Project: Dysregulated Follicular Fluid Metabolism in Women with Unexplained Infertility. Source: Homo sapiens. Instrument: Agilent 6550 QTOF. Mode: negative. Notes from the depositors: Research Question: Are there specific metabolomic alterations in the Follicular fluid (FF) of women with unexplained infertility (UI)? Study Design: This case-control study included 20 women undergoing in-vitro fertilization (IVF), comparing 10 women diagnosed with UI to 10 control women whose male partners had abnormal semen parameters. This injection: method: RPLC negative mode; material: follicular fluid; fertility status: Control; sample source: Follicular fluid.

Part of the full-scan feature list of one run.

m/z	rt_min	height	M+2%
176.8843	7.29	6.8e2	-
238.9872	7.29	6.7e2	-
267.1934	7.29	5.3e2	-
444.2549	7.33	2.3e3	-
406.9900	7.33	2.3e3	-
266.9844	7.33	2.2e3	-
336.9892	7.33	2.0e3	-
342.9858	7.33	2.0e3	-
326.9881	7.33	1.3e3	-
246.9949	7.33	1.3e3	-
162.9974	7.33	9.3e2	-
164.9949	7.33	9.0e2	-
256.9816	7.33	8.4e2	-
200.9953	7.33	8.3e2	-
202.9207	7.33	6.5e2	-
209.0006	7.33	5.6e2	-
372.9895	7.34	2.0e3	-
228.9878	7.34	1.5e3	-
429.2610	7.34	1.3e3	-
188.9923	7.34	7.2e2	-
424.2418	7.34	6.9e2	-
236.8948	7.34	5.2e2	-
414.9916	7.36	2.0e3	-
488.9973	7.36	1.9e3	-
535.0034	7.36	1.9e3	-
280.9858	7.36	1.7e3	-
465.2380	7.36	1.7e3	-
158.9170	7.36	1.4e3	-
146.9848	7.36	1.4e3	-
313.2335	7.36	1.2e3	-
471.2975	7.36	7.3e2	-
526.2486	7.36	7.2e2	-
631.2345	7.36	5.9e2	-
469.2975	7.40	2.4e3	-
374.9891	7.40	2.3e3	-
358.9895	7.40	2.1e3	-
382.9910	7.40	1.9e3	-
322.9898	7.40	1.9e3	-
527.0054	7.40	1.4e3	-
284.9892	7.40	1.0e3	-
617.0117	7.40	1.0e3	-
190.9912	7.40	9.3e2	-
238.9911	7.40	9.2e2	-
208.9847	7.40	8.7e2	-
212.9946	7.40	8.3e2	-
140.9494	7.40	8.2e2	-
646.3164	7.40	7.5e2	-
307.1875	7.40	5.4e2	-
697.0000	7.40	4.7e2	-
481.0012	7.44	1.9e3	-
539.0031	7.44	1.8e3	-
547.2929	7.44	1.4e3	-
621.0166	7.44	1.1e3	-
455.1547	7.44	1.1e3	-
320.1869	7.44	1.0e3	-
224.9902	7.44	9.0e2	-
258.9989	7.44	7.7e2	-
118.0280	7.44	7.4e2	-
427.2592	7.44	7.4e2	-
610.3557	7.44	6.7e2	-
179.8401	7.44	6.4e2	-
583.3077	7.44	6.1e2	-
110.9055	7.44	6.0e2	-
343.2107	7.44	5.2e2	-
505.0792	7.44	4.3e2	-
505.0004	7.50	2.5e3	-
501.0037	7.50	2.1e3	-
434.9933	7.50	1.8e3	-
469.2890	7.50	1.8e3	-
312.9907	7.50	1.4e3	-
320.9833	7.50	1.3e3	-
226.9924	7.50	1.2e3	-
415.2111	7.50	9.0e2	-
346.8874	7.50	6.0e2	-
364.9849	7.52	1.7e3	-
548.2887	7.52	1.6e3	-
573.0099	7.52	1.4e3	-
130.9903	7.52	1.1e3	-
564.2186	7.52	9.0e2	-
566.2186	7.52	5.7e2	-
458.9913	7.54	2.2e3	-
428.9936	7.54	2.0e3	-
328.9850	7.54	1.8e3	-
388.9900	7.54	1.8e3	-
346.9893	7.54	1.7e3	-
613.3521	7.54	1.0e3	-
525.2656	7.54	7.5e2	-
310.8357	7.54	7.3e2	-
558.2018	7.54	7.2e2	-
269.2091	7.54	6.4e2	-
143.8851	7.54	6.2e2	-
538.0180	7.54	4.7e2	-
483.0002	7.55	2.0e3	-
497.0017	7.55	1.9e3	-
154.9899	7.55	1.1e3	-
168.9882	7.55	7.0e2	-
428.1321	7.55	6.2e2	-
410.1664	7.55	5.3e2	-
348.9874	7.59	2.1e3	-
362.9937	7.59	2.0e3	-
242.9838	7.59	1.8e3	-
334.9906	7.59	1.8e3	-
337.2329	7.59	1.5e3	-
313.2305	7.59	1.1e3	-
152.9941	7.59	1.0e3	-
250.9918	7.59	9.8e2	-
234.9936	7.59	8.4e2	-
144.9901	7.59	6.1e2	-
250.1380	7.59	5.8e2	-
400.9932	7.62	2.5e3	-
579.0087	7.62	1.7e3	-
290.9859	7.62	1.7e3	-
220.9827	7.62	1.6e3	-
370.9845	7.62	1.4e3	-
296.9912	7.62	1.4e3	-
276.9893	7.62	1.4e3	-
293.1721	7.62	1.1e3	-
415.2791	7.62	1.1e3	-
651.0159	7.62	9.0e2	-
361.2320	7.62	8.8e2	-
383.1483	7.62	7.5e2	-
500.2842	7.62	7.4e2	-
237.0870	7.62	7.2e2	-
497.3025	7.62	6.8e2	-
341.1758	7.62	6.7e2	-
164.9249	7.62	5.1e2	-
428.9893	7.69	2.4e3	-
444.9921	7.69	2.2e3	-
392.9867	7.69	2.2e3	-
360.9903	7.69	2.2e3	-
350.9923	7.69	1.5e3	-
413.2658	7.69	8.6e2	-
226.8663	7.69	6.4e2	-
719.0201	7.69	5.8e2	-
412.9910	7.71	2.5e3	-
176.8332	7.71	2.2e3	-
420.9938	7.71	2.0e3	-
559.0100	7.71	1.6e3	-
314.9855	7.71	1.6e3	-
637.0148	7.71	1.6e3	-
214.9926	7.71	1.2e3	-
441.2552	7.71	1.0e3	-
466.2583	7.71	8.6e2	-
667.0204	7.71	8.2e2	-
500.2775	7.71	7.2e2	-
424.9922	7.72	2.2e3	-
422.9953	7.72	1.9e3	-
320.9887	7.72	1.6e3	-
310.9905	7.72	1.4e3	-
344.9917	7.72	1.4e3	-
627.3645	7.72	1.1e3	-
173.8383	7.72	9.5e2	-
193.0838	7.72	8.7e2	-
446.2901	7.72	7.0e2	-
709.0150	7.72	6.3e2	-
140.9161	7.72	6.0e2	-
470.3005	7.72	5.9e2	-
545.0029	7.74	2.0e3	-
581.0093	7.74	1.9e3	-
309.2017	7.74	1.8e3	-
244.9841	7.74	1.6e3	-
236.9891	7.74	1.3e3	-
556.2454	7.74	9.0e2	-
243.1923	7.74	8.5e2	-
197.0012	7.74	8.2e2	-
705.0275	7.74	6.6e2	-
110.9072	7.74	6.0e2	-
432.9928	7.77	2.2e3	-
304.9851	7.77	2.1e3	-
330.9825	7.77	1.9e3	-
264.9873	7.77	1.8e3	-
322.9916	7.77	1.8e3	-
463.2541	7.77	1.0e3	-
351.2236	7.77	8.7e2	-
457.2534	7.77	7.6e2	-
353.2240	7.77	6.0e2	-
490.9926	7.81	2.5e3	-
533.0031	7.81	2.4e3	-
470.9929	7.81	2.2e3	-
575.0000	7.81	1.9e3	-
315.2454	7.81	1.7e3	-
282.9792	7.81	1.6e3	-
232.9833	7.81	1.3e3	-
308.9915	7.81	1.3e3	-
194.9852	7.81	9.2e2	-
453.1426	7.81	9.0e2	-
457.1716	7.81	8.9e2	-
142.9908	7.81	8.4e2	-
222.9923	7.81	8.0e2	-
465.1647	7.81	6.8e2	-
424.9861	7.88	2.1e3	-
478.9984	7.88	1.9e3	-
298.9900	7.88	1.8e3	-
278.9854	7.88	1.6e3	-
248.9892	7.88	1.5e3	-
156.9196	7.88	1.2e3	-
665.0176	7.88	1.0e3	-
176.9949	7.88	8.8e2	-
202.9238	7.88	6.2e2	-
486.9954	7.92	2.4e3	-
